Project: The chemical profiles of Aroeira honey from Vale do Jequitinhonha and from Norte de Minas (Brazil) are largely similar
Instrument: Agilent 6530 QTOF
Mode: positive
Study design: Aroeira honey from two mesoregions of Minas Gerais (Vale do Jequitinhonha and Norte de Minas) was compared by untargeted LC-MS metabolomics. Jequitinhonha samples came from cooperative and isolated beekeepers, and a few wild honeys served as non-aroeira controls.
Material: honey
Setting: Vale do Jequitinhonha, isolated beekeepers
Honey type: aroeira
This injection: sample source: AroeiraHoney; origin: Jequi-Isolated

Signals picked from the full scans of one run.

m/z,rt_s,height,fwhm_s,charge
252.829,70,1.9e3,2,-
203.053,71,4.0e3,31,-
165.902,71,1.8e3,5,-
133.064,71,1.0e3,4,-
111.045,71,1.4e3,12,-
127.039,72,3.4e3,14,-
187.873,72,9.6e2,5,-
165.900,72,1.7e3,3,-
161.060,73,2.9e3,14,1
149.060,73,2.0e3,4,-
250.087,73,1.6e3,12,-
273.184,73,1.2e3,8,-
544.419,73,9.9e2,12,1
419.316,73,1.7e3,47,-
273.187,73,1.4e3,4,-
115.040,73,1.2e3,11,-
167.034,74,2.0e3,27,-
110.071,74,2.0e3,54,-
121.080,74,1.0e3,4,-
105.034,74,1.5e3,6,-
331.318,74,1.0e3,9,-
295.267,74,1.0e3,4,-
174.991,75,9.9e2,4,-
279.160,75,2.3e3,24,-
297.239,77,1.1e3,7,-
152.058,77,1.2e3,7,-
392.287,78,1.4e3,13,-
219.046,78,9.7e2,4,-
381.145,78,3.1e3,54,-
414.267,78,1.6e3,6,-
240.942,79,2.4e3,31,-
371.316,82,1.3e3,13,-
141.003,83,1.2e3,10,-
104.010,83,1.5e3,17,-
106.972,83,9.7e2,21,-
241.944,84,2.2e3,37,-
122.056,84,1.1e3,5,-
116.929,84,1.1e3,4,-
127.075,84,1.0e3,4,-
109.944,85,2.7e3,3,-
414.271,85,1.4e3,20,-
101.061,85,1.0e3,10,-
122.097,85,3.2e3,3,-
113.060,86,1.4e3,4,-
297.244,86,1.2e3,7,-
150.091,86,1.2e3,2,-
109.101,86,1.1e3,11,-
121.095,86,1.1e3,5,-
121.029,86,3.0e3,25,-
315.159,86,1.2e3,5,-
179.070,87,1.6e3,22,-
273.185,87,1.4e3,16,-
127.073,87,1.2e3,3,-
302.145,87,4.0e3,6,-
924.017,87,1.2e3,12,-
273.220,87,1.1e3,15,-
329.172,87,1.1e3,16,-
110.009,88,1.7e3,15,-
115.931,88,1.2e3,9,-
140.986,88,1.0e3,3,-
156.926,89,9.7e2,13,-
116.933,89,1.2e3,4,-
331.315,89,1.0e3,4,-
117.935,89,1.0e3,10,-
118.086,90,2.5e3,54,-
297.239,90,1.4e3,9,-
142.907,91,1.1e3,19,-
234.149,91,9.9e2,12,-
121.100,92,1.1e3,8,-
110.070,93,1.6e3,6,-
138.964,94,3.4e3,52,-
216.942,94,1.0e3,19,-
244.944,94,1.6e3,4,-
441.802,94,1.1e3,14,1
265.024,94,1.0e3,11,-
142.908,94,1.0e3,7,-
166.959,95,1.8e3,36,-
152.980,95,1.7e3,46,-
392.288,96,1.3e3,28,-
124.966,96,9.9e2,4,-
134.943,96,1.1e3,28,-
271.205,97,1.1e3,10,-
129.055,98,1.4e3,31,-
140.958,99,2.1e3,30,-
122.055,99,1.5e3,8,-
141.957,99,1.0e3,4,-
122.967,100,2.3e3,14,-
273.184,100,1.6e3,11,-
198.932,100,1.1e3,18,-
109.944,101,1.8e3,3,-
371.317,101,1.2e3,12,-
125.927,101,9.7e2,6,-
122.096,101,2.8e3,3,-
121.029,101,2.6e3,12,-
124.964,102,1.0e3,9,-
315.156,102,1.2e3,4,-
106.972,103,1.0e3,18,-
118.919,103,4.4e3,59,-
240.943,103,2.6e3,32,-
149.059,104,1.7e3,9,-
414.268,104,1.5e3,13,-
122.969,104,1.3e3,3,-
110.009,105,1.5e3,11,-
158.001,105,1.4e3,2,-
102.013,105,1.1e3,3,-
297.241,106,1.1e3,17,-
441.803,106,1.0e3,6,-
193.932,108,1.1e3,10,-
115.931,108,9.7e2,4,-
113.060,109,9.9e2,11,-
250.088,109,1.4e3,8,-
141.959,110,1.4e3,30,-
240.944,110,2.0e3,5,-
329.175,111,1.0e3,10,-
116.931,112,1.5e3,14,-
244.943,113,1.6e3,8,-
142.906,113,1.1e3,19,-
134.943,114,1.2e3,6,-
244.941,115,1.7e3,36,-
110.011,115,1.4e3,7,-
329.170,116,1.1e3,3,-
198.931,116,9.8e2,14,-
158.005,119,1.2e3,3,-
102.014,119,1.1e3,4,-
125.928,120,1.3e3,3,-
167.033,120,1.1e3,3,-
121.029,120,3.9e3,5,-
122.097,120,3.9e3,3,-
279.160,120,1.9e3,13,-
109.945,120,1.8e3,3,-
297.240,120,1.5e3,11,-
105.034,120,1.1e3,9,-
105.068,120,1.0e3,2,-
124.039,120,1.0e3,5,-
140.958,121,2.1e3,6,-
113.060,121,1.2e3,7,-
315.158,122,1.9e3,6,-
273.185,122,1.2e3,8,-
255.269,122,1.1e3,3,-
161.096,122,1.0e3,6,-
295.265,122,9.8e2,4,-
109.101,123,1.3e3,8,-
151.029,123,1.2e3,4,-
441.802,123,1.2e3,14,-
167.035,123,1.7e3,19,-
161.980,124,2.6e3,7,-
329.172,124,1.4e3,15,-
143.969,125,1.6e3,4,-
148.954,125,1.2e3,4,-
168.955,125,1.0e3,5,-
220.878,125,9.9e2,5,-
166.959,125,4.3e3,6,-
146.960,125,4.3e3,5,-
214.916,125,3.9e3,3,-
129.004,125,2.8e3,3,-
129.021,125,2.5e3,2,-
347.135,125,1.9e3,4,-
154.967,125,1.5e3,3,-
231.035,125,1.4e3,4,-
135.080,125,1.2e3,9,-
118.993,125,1.1e3,5,-
236.932,125,1.1e3,3,-
185.908,125,1.0e3,3,-
114.969,125,1.0e3,6,-
143.056,126,4.4e3,3,1
188.915,126,3.9e3,3,-
110.961,126,2.1e3,3,-
176.929,126,2.1e3,3,-
174.966,126,2.0e3,3,-
213.961,126,1.9e3,3,-
128.024,126,1.9e3,4,-
156.960,126,1.9e3,3,-
113.968,126,1.7e3,2,-
155.018,126,1.6e3,4,-
104.939,126,1.5e3,5,-
164.901,126,1.3e3,5,-
203.933,126,1.2e3,4,-
166.898,126,1.2e3,3,-
222.942,126,1.2e3,2,-
441.298,126,1.2e3,6,-
167.961,126,1.1e3,4,-
145.014,126,1.1e3,5,-
167.895,126,1.1e3,4,-
232.947,126,1.0e3,4,-
124.939,126,1.0e3,2,-
140.915,126,1.0e3,3,-
101.978,126,4.5e3,5,-
234.935,126,2.9e3,4,-
100.956,126,2.4e3,6,-
249.046,126,2.0e3,5,-
116.994,126,1.5e3,5,-
192.937,126,1.4e3,5,-
168.898,126,1.3e3,5,-
162.905,126,1.3e3,4,-
155.020,126,1.2e3,5,-
205.928,126,1.1e3,3,-
141.005,126,1.1e3,10,-
181.903,127,2.3e3,4,-
393.298,127,2.3e3,12,-
172.873,127,2.2e3,5,-
429.241,127,1.7e3,6,1
180.903,127,1.5e3,4,-
110.976,127,1.6e3,27,-
178.881,127,1.2e3,6,-
113.965,128,1.8e3,6,-
138.964,128,2.5e3,6,-
122.054,128,1.5e3,7,-
250.087,128,1.2e3,12,-
154.908,128,1.0e3,5,-
129.055,128,9.7e2,6,-
381.145,129,2.2e3,6,1
152.980,129,1.4e3,5,-
274.139,130,2.6e3,7,-
116.933,130,1.0e3,9,-
122.969,130,1.8e3,7,-
167.034,130,1.7e3,5,-
274.141,131,2.3e3,6,-
118.087,131,2.0e3,6,-
149.059,131,1.8e3,6,-
104.009,131,1.6e3,5,-
142.907,131,1.3e3,3,-
127.074,131,1.1e3,5,-
271.205,131,9.8e2,3,-
122.097,131,2.6e3,3,-
140.957,131,1.9e3,4,-
122.965,131,1.7e3,3,-
109.944,131,1.6e3,3,-
111.044,131,1.1e3,6,-
273.187,131,1.1e3,8,-
353.303,131,1.0e3,18,-
238.120,132,1.5e3,5,-
457.274,133,2.7e3,7,-
430.244,133,3.3e3,7,-
409.273,133,3.0e3,7,-
565.349,133,1.3e3,5,-
309.163,133,9.6e2,6,-
336.844,134,3.4e3,3,-
266.843,134,2.9e3,3,-
124.924,134,2.7e3,3,-
276.871,134,2.3e3,3,-
190.912,134,2.0e3,2,-
320.868,134,1.6e3,3,-
116.892,134,1.3e3,4,-
214.849,134,1.1e3,3,-
579.364,134,1.0e3,5,-
426.824,134,1.0e3,2,-
280.819,135,3.5e3,3,-
212.852,135,3.0e3,4,-
282.817,135,2.3e3,3,-
326.817,135,1.5e3,4,-
516.728,135,1.3e3,2,-
410.274,135,1.1e3,6,-
345.151,135,1.0e3,8,-
457.270,135,1.9e3,4,1
328.812,135,9.8e2,2,-
144.066,137,3.7e3,3,-
202.068,137,2.5e3,3,-
168.076,137,1.5e3,5,-
356.086,137,3.6e3,4,1
246.096,137,2.0e3,3,-
394.045,137,1.4e3,4,-
288.109,138,3.5e3,4,-
340.113,138,2.9e3,4,1
220.109,138,2.7e3,4,-
254.115,138,2.3e3,3,-
272.123,138,1.7e3,4,-
175.119,138,1.1e3,2,-
190.098,138,4.5e3,4,1
224.113,138,4.4e3,3,-
158.082,138,1.3e3,7,-
134.893,138,1.1e3,5,-
120.954,139,2.2e3,6,-
218.102,139,2.0e3,8,-
294.119,139,1.9e3,6,-
236.112,139,1.6e3,5,-
386.166,139,1.6e3,4,-
276.109,139,1.4e3,6,-
166.959,139,1.4e3,6,-
122.059,139,1.2e3,5,-
152.980,139,1.1e3,7,-
152.903,139,1.0e3,6,-
353.305,139,1.0e3,6,-
116.930,139,1.0e3,6,-
128.951,139,3.2e3,7,-
391.286,139,1.9e3,7,-
140.958,139,1.6e3,4,-
202.097,139,1.1e3,4,-
175.920,139,1.0e3,5,-
279.164,139,9.7e2,4,-
125.034,140,3.4e3,8,-
273.111,140,1.9e3,3,-
124.086,140,1.8e3,6,-
170.084,140,1.7e3,9,-
368.158,140,1.4e3,4,-
112.954,140,1.4e3,8,-
148.096,140,1.3e3,3,-
248.117,140,1.3e3,5,-
136.931,140,3.4e3,7,-
146.082,140,2.9e3,6,-
122.097,140,2.9e3,3,-
232.133,140,2.5e3,6,-
138.964,140,2.1e3,6,-
152.071,140,1.8e3,6,-
122.966,140,1.7e3,3,-
125.928,140,1.3e3,3,-
133.928,140,1.2e3,6,-
106.973,140,1.1e3,5,-
179.071,140,1.0e3,5,-
297.244,140,1.0e3,6,-
131.930,141,3.0e3,6,-
118.920,141,2.5e3,7,-
104.009,141,1.3e3,5,-
393.298,141,1.1e3,8,-
350.145,141,9.7e2,7,-
231.098,141,2.1e3,4,-
118.086,142,2.8e3,6,1
229.119,142,2.6e3,4,-
247.129,142,3.7e3,4,-
413.267,142,3.1e3,8,1
279.041,142,2.0e3,3,-
144.980,142,1.8e3,2,-
249.044,142,1.6e3,3,-
923.014,142,1.5e3,10,-
100.934,142,1.5e3,9,-
223.066,142,1.0e3,3,-
272.964,143,4.3e3,4,-
111.055,143,2.8e3,7,-
316.993,143,2.3e3,3,-
314.135,143,1.9e3,3,-
388.125,143,1.6e3,4,-
368.154,143,1.6e3,6,-
180.975,143,1.5e3,3,-
288.112,143,1.3e3,3,-
207.032,143,1.0e3,4,-
274.094,143,1.0e3,5,-
283.002,143,9.9e2,3,-
451.030,143,4.2e3,4,-
232.125,143,3.2e3,3,-
437.057,143,3.1e3,2,-
497.057,143,2.8e3,3,-
124.991,143,2.8e3,8,-
348.128,143,2.8e3,6,-
508.164,143,2.5e3,3,-
252.140,143,2.4e3,4,-
428.180,143,2.3e3,3,-
114.055,143,2.2e3,11,-
190.103,143,2.1e3,2,-
453.028,143,2.0e3,5,-
338.145,143,1.9e3,7,-
199.020,143,1.9e3,3,-
169.009,143,1.9e3,6,-
458.185,143,1.8e3,4,-
332.968,143,1.6e3,3,-
126.972,143,1.6e3,6,-
244.944,143,1.5e3,8,-
254.995,143,1.5e3,3,-
239.017,143,1.5e3,3,-
320.133,143,1.4e3,4,-
236.108,143,1.1e3,3,-
488.197,143,1.1e3,4,-
398.165,143,9.7e2,4,-
236.991,143,9.7e2,3,-
241.083,144,4.4e3,3,-
260.112,144,4.3e3,4,-
265.051,144,3.9e3,3,-
187.018,144,3.8e3,3,-
290.125,144,3.7e3,5,-
220.117,144,3.6e3,4,-
220.082,144,3.5e3,5,-
147.077,144,2.8e3,4,-
126.948,144,2.7e3,4,-
152.024,144,2.7e3,6,-
229.031,144,2.6e3,3,-
259.040,144,2.5e3,3,-
202.106,144,2.5e3,3,-
174.076,144,2.4e3,4,-
110.014,144,2.2e3,4,-
363.176,144,1.7e3,2,-
171.023,144,1.7e3,2,-
131.020,144,1.6e3,4,-
440.176,144,1.5e3,4,-
126.969,144,1.4e3,8,-
202.041,144,1.4e3,4,-
156.958,144,1.2e3,7,-
412.181,144,1.2e3,5,-
399.087,144,1.0e3,3,-
140.964,144,9.9e2,6,-
325.071,144,4.3e3,3,-
183.050,144,2.3e3,4,-
449.001,144,2.3e3,4,-
396.152,144,1.9e3,8,-
202.072,144,1.8e3,4,-
172.061,144,1.8e3,5,-
140.022,144,1.6e3,5,-
414.161,144,1.6e3,11,-
140.988,144,1.6e3,8,-
395.118,144,1.6e3,2,-
112.041,144,1.5e3,3,-
101.007,144,1.4e3,8,-
277.050,144,1.2e3,4,-
